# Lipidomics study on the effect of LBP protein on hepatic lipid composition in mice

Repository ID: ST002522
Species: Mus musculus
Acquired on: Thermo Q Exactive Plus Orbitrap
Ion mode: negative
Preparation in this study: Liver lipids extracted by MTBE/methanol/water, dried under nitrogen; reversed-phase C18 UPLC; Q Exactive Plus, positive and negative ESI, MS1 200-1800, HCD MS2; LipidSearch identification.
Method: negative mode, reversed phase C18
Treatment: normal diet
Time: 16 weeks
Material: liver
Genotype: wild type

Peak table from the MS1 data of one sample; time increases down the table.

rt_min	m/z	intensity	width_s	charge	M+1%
8.33	602.4795	1.7e5	5	1	43
8.33	386.8565	3.4e4	22	-	-
8.35	995.5037	2.1e5	7	1	70
8.35	1063.4910	1.3e5	5	1	44
8.35	988.5324	8.1e4	7	-	-
8.35	921.5475	6.9e4	14	-	-
8.35	371.8983	6.1e4	36	-	-
8.35	550.8599	4.9e4	21	-	-
8.35	336.9392	4.4e4	33	-	-
8.35	330.9188	4.2e4	22	-	-
8.35	410.8616	4.2e4	30	-	-
8.35	249.9620	3.4e4	24	-	-
8.37	301.5420	1.3e5	7	-	-
8.37	910.5153	5.9e4	7	-	-
8.37	299.1843	4.9e4	19	-	-
8.37	659.3976	3.3e4	11	-	-
8.39	1098.5042	2.1e5	7	1	48
8.39	816.5275	2.0e5	7	1	58
8.39	956.5127	1.7e5	7	1	53
8.39	1024.4995	1.5e5	7	1	50
8.39	1166.4894	1.1e5	7	-	-
8.39	952.5015	1.1e5	5	-	-
8.39	206.6388	1.0e5	7	-	-
8.39	1092.4860	8.6e4	10	-	-
8.39	972.4877	8.1e4	7	-	-
8.39	878.5186	7.8e4	8	-	-
8.39	1040.4734	7.6e4	7	-	-
8.39	1020.4881	7.5e4	8	-	-
8.39	843.5422	6.7e4	11	-	-
8.39	206.8899	6.3e4	5	-	-
8.39	443.2988	5.8e4	24	-	-
8.39	228.9581	5.6e4	31	-	-
8.39	1046.4920	4.8e4	8	-	-
8.39	766.5318	4.6e4	7	-	-
8.39	271.0052	3.7e4	8	-	-
8.39	240.9267	3.5e4	21	-	-
8.42	880.5276	1.3e5	7	-	-
8.42	215.0236	5.5e4	18	-	-
8.42	313.1999	5.4e4	26	-	-
8.42	404.8792	5.1e4	43	-	-
